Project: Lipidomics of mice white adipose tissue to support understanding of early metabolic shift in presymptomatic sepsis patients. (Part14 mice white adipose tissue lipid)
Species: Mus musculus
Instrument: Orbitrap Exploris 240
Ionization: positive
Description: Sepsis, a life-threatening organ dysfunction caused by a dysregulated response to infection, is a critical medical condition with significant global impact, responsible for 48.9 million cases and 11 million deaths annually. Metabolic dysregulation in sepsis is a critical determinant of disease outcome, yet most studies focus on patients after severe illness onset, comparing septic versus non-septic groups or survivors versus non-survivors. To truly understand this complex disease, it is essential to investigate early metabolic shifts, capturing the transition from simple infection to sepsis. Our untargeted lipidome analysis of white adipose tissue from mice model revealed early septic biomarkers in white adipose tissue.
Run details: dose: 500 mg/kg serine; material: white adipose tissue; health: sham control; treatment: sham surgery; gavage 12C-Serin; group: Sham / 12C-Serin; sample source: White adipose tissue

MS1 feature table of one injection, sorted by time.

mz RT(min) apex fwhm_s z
472.306 0.85 5.9e5 3 -
521.328 0.85 3.1e5 5 3
399.217 0.85 2.9e5 3 -
335.133 0.85 2.5e5 4 -
283.175 0.85 2.2e5 36 -
202.180 0.85 2.0e5 4 -
427.264 0.85 1.9e5 7 -
270.243 0.85 1.9e5 3 -
609.380 0.85 1.9e5 5 -
543.841 0.85 1.7e5 4 -
350.892 0.85 1.6e5 34 -
253.180 0.86 3.2e5 3 -
209.154 0.86 2.5e5 5 -
329.153 0.86 2.3e5 3 -
460.196 0.86 2.0e5 3 -
477.223 0.86 1.9e5 3 -
937.572 0.86 1.5e5 4 -
327.078 0.86 1.4e5 4 -
288.289 0.87 7.0e5 6 -
307.032 0.87 3.1e5 3 -
533.285 0.87 2.9e5 5 -
452.322 0.87 1.9e5 2 -
437.374 0.87 1.9e5 3 -
936.568 0.87 1.6e5 5 -
327.201 0.87 1.3e5 5 -
567.364 0.88 1.1e6 4 1
640.393 0.88 6.9e5 7 2
414.227 0.88 6.6e5 3 -
224.063 0.88 4.8e5 5 -
304.300 0.88 4.5e5 5 1
339.152 0.88 3.8e5 6 -
848.516 0.88 2.6e5 8 1
792.568 0.88 2.5e5 5 -
263.128 0.88 2.4e5 5 -
892.541 0.88 2.4e5 8 1
315.093 0.88 1.8e5 4 -
371.198 0.88 1.5e5 3 -
297.082 0.89 1.2e6 4 1
225.043 0.89 5.6e5 5 -
337.075 0.89 4.2e5 3 -
748.541 0.89 4.2e5 5 1
225.060 0.89 3.7e5 4 -
804.489 0.89 2.7e5 7 1
227.022 0.89 1.8e5 3 -
670.271 0.89 1.7e5 3 -
248.059 0.89 1.7e5 4 -
444.274 0.89 1.6e5 3 -
230.248 0.89 1.5e5 5 -
867.558 0.89 1.4e5 5 -
433.178 0.90 1.7e6 3 1
210.087 0.90 1.6e6 3 1
266.150 0.90 1.6e6 3 -
704.516 0.90 6.0e5 5 1
251.128 0.90 3.9e5 3 -
478.235 0.90 3.7e5 3 1
450.204 0.90 3.6e5 3 -
530.347 0.90 3.4e5 5 1
430.259 0.90 2.4e5 3 1
578.374 0.90 2.3e5 5 -
255.944 0.90 1.5e5 34 -
331.217 0.90 1.4e5 4 -
660.489 0.91 7.6e5 5 1
263.121 0.91 5.5e5 4 1
255.159 0.91 4.7e5 3 -
370.295 0.91 3.8e5 3 1
297.206 0.91 3.4e5 3 -
760.463 0.91 2.7e5 6 1
478.322 0.91 2.4e5 5 1
314.233 0.91 1.9e5 3 -
265.080 0.91 1.7e5 3 -
629.195 0.91 1.6e5 34 -
428.280 0.91 1.6e5 3 -
616.463 0.93 8.9e5 5 1
381.254 0.93 1.9e5 4 1
572.437 0.94 8.6e5 7 1
416.119 0.94 5.4e5 7 -
350.173 0.94 4.0e5 3 -
672.409 0.94 2.0e5 5 1
418.116 0.94 1.8e5 7 -
716.436 0.94 1.5e5 15 1
478.348 0.94 1.5e5 5 2
352.170 0.95 1.4e5 3 -
456.335 0.95 1.3e5 6 2
528.411 0.96 9.9e5 7 1
468.389 0.96 4.6e5 5 1
512.416 0.96 4.0e5 5 1
556.442 0.96 3.4e5 5 1
484.384 0.97 1.0e6 9 1
850.609 0.97 1.9e5 4 1
360.274 0.97 1.6e5 5 -
302.305 0.98 5.2e5 3 1
280.263 0.98 4.0e5 6 1
806.583 0.98 3.1e5 5 1
762.557 0.99 4.5e5 5 1
503.114 0.99 3.7e5 5 1
296.258 0.99 1.9e5 4 -
371.327 0.99 1.7e5 3 -
718.531 1.00 6.2e5 5 1
425.775 1.00 4.7e5 7 2
300.290 1.00 3.8e5 3 -
442.295 1.01 7.9e5 3 1
369.206 1.01 3.5e5 3 1
305.168 1.01 2.1e5 5 -
309.242 1.01 1.7e5 6 -
372.311 1.01 1.7e5 5 -
850.542 1.03 9.0e5 7 1
674.505 1.03 8.0e5 5 1
633.351 1.03 3.5e5 3 1
229.099 1.03 3.0e5 3 -
620.358 1.03 2.2e5 3 -
279.232 1.03 1.8e5 7 -
630.479 1.04 8.4e5 6 1
285.161 1.04 3.1e5 3 -
781.982 1.04 2.3e5 8 2
311.258 1.04 1.6e5 5 -
355.203 1.05 2.9e5 3 -
371.363 1.05 2.7e5 8 -
242.284 1.05 2.1e5 3 -
277.216 1.05 1.9e5 9 -
301.140 1.05 1.8e5 3 -
320.256 1.05 1.7e5 7 -
521.657 1.05 1.5e5 7 3
573.358 1.05 1.4e5 8 -
586.453 1.06 1.0e6 5 1
298.274 1.06 7.8e5 5 1
544.340 1.06 1.8e5 6 -
356.289 1.06 1.6e5 11 -
228.269 1.07 2.1e5 3 -
446.384 1.07 1.4e5 11 -
225.061 1.08 1.7e6 3 -
355.070 1.08 1.6e6 3 1
542.426 1.08 1.3e6 5 1
440.358 1.08 1.0e6 9 1
227.022 1.08 7.4e5 4 -
282.050 1.08 7.0e5 3 -
283.048 1.08 4.4e5 3 -
226.042 1.08 4.3e5 4 -
207.032 1.08 4.1e5 4 -
406.139 1.08 3.2e5 3 -
341.109 1.08 2.9e5 4 -
322.077 1.08 2.8e5 3 -
283.031 1.08 2.4e5 3 -
267.036 1.08 1.8e5 2 -
282.279 1.08 1.8e5 8 -
375.096 1.08 1.6e5 3 -
744.453 1.08 1.4e5 16 1
357.049 1.08 1.3e5 5 -
520.340 1.09 1.5e6 4 1
396.332 1.09 1.3e6 3 1
498.400 1.09 1.2e6 5 1
248.059 1.09 6.0e5 4 -
420.154 1.09 3.7e5 4 1
379.306 1.09 3.4e5 4 -
448.185 1.09 3.4e5 3 1
476.338 1.09 3.3e5 4 1
227.040 1.09 3.2e5 3 -
250.038 1.09 2.3e5 3 -
549.045 1.09 2.3e5 3 -
478.177 1.09 2.0e5 5 -
369.200 1.09 1.9e5 3 -
229.001 1.09 1.7e5 5 -
393.107 1.09 1.6e5 3 -
614.448 1.09 1.4e5 4 -
233.190 1.10 6.0e5 3 -
776.573 1.10 2.6e5 5 1
554.288 1.10 2.5e5 3 -
952.579 1.10 1.7e5 5 1
820.599 1.10 1.5e5 5 -
454.374 1.11 1.2e6 5 1
335.279 1.11 1.1e6 3 1
620.358 1.11 6.0e5 3 1
564.296 1.11 4.6e5 3 1
352.306 1.11 4.0e5 4 1
592.327 1.11 2.7e5 3 1
408.368 1.11 2.4e5 5 1
353.188 1.11 1.9e5 3 -
380.337 1.11 1.6e5 5 -
547.269 1.11 1.6e5 3 -
403.248 1.11 1.5e5 5 -
732.547 1.12 3.0e5 5 1
316.321 1.12 2.9e5 5 1
332.331 1.12 1.7e5 4 -
908.552 1.12 1.4e5 7 -
251.143 1.13 3.3e5 5 1
384.347 1.13 2.1e5 3 -
327.174 1.13 1.9e5 5 1
335.133 1.13 1.4e5 6 -
410.348 1.14 9.9e5 4 1
291.253 1.14 6.7e5 4 1
291.232 1.14 3.2e5 4 -
530.288 1.14 3.0e5 3 1
393.321 1.14 2.3e5 6 -
307.227 1.14 2.0e5 5 -
864.526 1.14 1.5e5 5 1
688.521 1.16 3.6e5 6 1
349.295 1.17 5.7e5 5 1
644.495 1.17 3.8e5 6 1
366.321 1.17 2.9e5 5 1
482.324 1.17 1.6e5 3 -
422.384 1.17 1.4e5 5 -
355.284 1.18 7.4e5 7 -
418.353 1.18 3.0e5 7 1
395.277 1.18 2.6e5 5 1
373.295 1.18 1.9e5 5 1
600.468 1.19 4.0e5 7 1
305.269 1.20 2.9e5 4 1
546.400 1.20 1.5e5 4 1
567.364 1.20 1.3e5 7 2
556.442 1.21 4.3e5 7 1
512.416 1.23 4.9e5 7 1
502.374 1.23 2.5e5 4 1
415.073 1.25 1.5e5 4 1
281.295 1.26 6.0e5 4 1
458.348 1.26 4.6e5 5 1
359.125 1.27 3.3e5 7 1
496.420 1.27 2.0e5 6 1
540.447 1.27 1.9e5 5 1
776.573 1.27 1.9e5 3 1
415.187 1.27 1.8e5 7 -
469.393 1.27 1.3e5 7 -
732.547 1.28 2.5e5 4 1
616.385 1.28 1.6e5 5 -
414.321 1.29 7.8e5 5 1
397.295 1.29 3.9e5 4 1
470.385 1.29 3.3e5 4 1
702.536 1.29 1.5e5 11 1
227.128 1.31 5.0e5 4 1
688.521 1.31 3.3e5 4 1
658.510 1.31 2.1e5 11 1
548.386 1.31 1.8e5 5 1
475.297 1.31 1.4e5 4 -
370.295 1.32 1.3e6 4 1
426.358 1.32 4.8e5 4 1
333.240 1.32 3.5e5 4 1
398.326 1.32 2.6e5 4 1
353.268 1.32 2.2e5 4 1
375.251 1.32 1.3e5 4 -
293.248 1.33 1.3e6 4 1
644.494 1.33 3.8e5 4 1
363.310 1.33 2.2e5 7 1
400.343 1.33 1.9e5 5 1
298.347 1.33 1.3e5 3 -
331.224 1.34 5.7e5 5 1
277.216 1.34 4.4e5 6 1
614.484 1.34 2.7e5 13 1
692.582 1.34 2.5e5 4 1
377.230 1.34 2.5e5 4 -
326.269 1.34 1.9e5 4 -
380.337 1.34 1.5e5 8 1
347.198 1.34 1.4e5 5 1
228.105 1.34 1.3e5 32 -
600.468 1.36 4.6e5 5 1
496.340 1.37 6.8e5 5 1
291.232 1.37 1.9e5 6 1
570.458 1.38 2.7e5 20 -
354.300 1.38 1.8e5 5 1
309.242 1.39 1.1e6 6 1
556.442 1.39 6.0e5 5 1
286.310 1.39 2.1e5 3 -
382.331 1.39 1.8e5 5 1
251.047 1.40 7.3e5 4 -
449.079 1.40 5.9e5 3 1
431.068 1.40 4.0e5 3 1
436.261 1.40 3.2e5 3 -
494.137 1.40 1.8e5 3 -
402.358 1.41 9.9e5 4 -
270.315 1.41 8.5e5 3 -
512.416 1.41 7.2e5 4 1
219.174 1.42 1.1e6 4 -
526.431 1.42 4.0e5 17 -
494.173 1.43 1.4e6 4 1
528.392 1.43 1.3e6 4 -
226.042 1.43 8.1e5 4 -
250.038 1.43 6.7e5 3 -
341.108 1.43 6.5e5 4 -
482.405 1.43 5.6e5 11 -
375.096 1.43 5.4e5 4 -
229.001 1.43 5.1e5 3 -
283.030 1.43 4.9e5 5 -
358.068 1.43 4.5e5 4 -
623.063 1.43 2.7e5 3 -
331.247 1.43 2.3e5 6 -
229.019 1.43 2.1e5 4 -
697.247 1.43 2.0e5 6 -
354.285 1.43 1.9e5 11 -
377.326 1.43 1.8e5 15 -
227.022 1.44 1.5e6 4 -
248.059 1.44 1.3e6 4 -
207.033 1.44 8.6e5 4 -
449.115 1.44 7.6e5 4 -
203.086 1.44 7.4e5 4 -
322.078 1.44 5.0e5 5 -
462.146 1.44 4.3e5 5 -
227.040 1.44 4.1e5 5 -
241.074 1.44 3.9e5 5 -
489.128 1.44 3.1e5 3 -
282.905 1.44 3.1e5 70 -
552.196 1.44 3.0e5 5 -
516.041 1.44 2.8e5 4 -
227.451 1.44 2.5e5 4 -
452.394 1.44 2.5e5 5 -
389.397 1.44 2.4e5 40 -
359.029 1.44 2.3e5 6 -
551.381 1.44 1.8e5 7 -
548.301 1.45 1.4e6 4 1
468.389 1.45 1.1e6 4 1
576.332 1.45 4.0e5 5 1
628.195 1.45 2.8e5 70 -
517.043 1.45 2.1e5 5 -
670.242 1.45 1.7e5 26 -
399.311 1.47 3.5e5 3 -
384.311 1.47 1.8e5 5 -
636.424 1.48 4.5e5 6 -
357.300 1.48 2.4e5 3 -
283.175 1.48 1.9e5 32 -
417.321 1.48 1.4e5 3 -
424.363 1.49 6.9e5 4 1
438.379 1.49 2.8e5 23 1
487.352 1.50 9.8e5 4 1
336.326 1.50 1.6e5 3 -
428.373 1.50 1.6e5 4 -
228.105 1.50 1.3e5 31 -
295.263 1.51 2.9e5 5 -
335.256 1.51 1.9e5 4 -
263.237 1.51 1.7e5 5 -
363.311 1.52 4.7e5 4 1
380.337 1.52 3.3e5 4 1
436.400 1.52 1.3e5 4 -
523.097 1.53 9.2e5 3 1
540.124 1.53 6.4e5 4 1
520.421 1.53 6.2e5 4 1
324.290 1.53 3.9e5 3 -
686.574 1.53 3.7e5 3 1
431.068 1.53 3.5e5 4 1
311.258 1.53 3.4e5 4 1
387.205 1.53 3.1e5 4 1
492.389 1.53 2.8e5 4 -
352.321 1.53 2.3e5 5 1
469.314 1.53 2.1e5 4 -
506.087 1.53 1.4e5 3 -
568.155 1.54 2.2e5 3 1
344.352 1.54 1.3e5 5 -
237.127 1.54 1.3e5 3 -
412.379 1.55 8.8e5 4 1
319.284 1.58 4.1e5 4 1
333.300 1.58 1.9e5 12 -
710.395 1.59 1.3e6 4 1
355.070 1.59 1.1e6 4 1
682.363 1.59 6.5e5 3 1
373.080 1.59 2.1e5 4 1
637.305 1.60 7.3e5 4 1
696.380 1.60 2.6e5 3 1
532.421 1.69 4.0e5 5 1
441.321 1.69 3.3e5 5 1
504.390 1.69 2.6e5 5 1
381.300 1.69 2.5e5 4 1
476.358 1.69 2.1e5 4 1
481.314 1.70 2.0e5 5 1
219.174 1.71 2.3e5 11 -
354.337 1.72 1.9e5 4 -
505.087 1.73 3.8e5 5 1
523.097 1.73 3.4e5 6 1
540.124 1.73 3.2e5 4 1
568.156 1.73 1.6e5 4 1
462.313 1.77 3.7e5 4 1
309.326 1.77 3.6e5 4 1
389.224 1.77 1.7e5 4 1
464.410 1.81 7.3e5 4 1
312.362 1.83 3.7e5 5 1
716.552 1.83 1.5e5 4 1
521.118 1.84 2.0e5 5 1
300.290 1.85 5.6e5 3 1
672.526 1.88 1.8e5 5 1
236.168 1.88 1.4e5 9 -
523.097 1.89 1.2e6 3 1
540.124 1.89 2.9e5 3 1
505.086 1.89 2.4e5 5 1
568.155 1.89 2.0e5 4 1
392.201 1.89 1.7e5 4 1
540.161 1.90 1.6e5 4 1
628.500 1.92 2.5e5 5 1
427.303 1.93 4.4e5 4 1
369.384 1.93 2.9e5 5 1
450.379 1.93 1.9e5 4 -
524.371 1.94 6.7e5 5 1
387.311 1.94 4.9e5 4 1
405.321 1.94 1.3e5 4 -
584.473 1.96 3.1e5 4 -
314.342 1.98 2.6e5 3 -
326.305 1.99 5.1e5 3 -
523.097 2.00 7.4e5 3 -
255.211 2.00 4.6e5 2 -
248.059 2.02 8.4e5 5 -
285.010 2.02 7.5e5 4 -
227.453 2.02 4.5e5 5 -
207.033 2.02 4.4e5 3 -
227.022 2.03 1.5e6 3 -
503.108 2.03 1.3e6 4 -
224.063 2.03 1.2e6 5 -
225.061 2.03 1.1e6 4 -
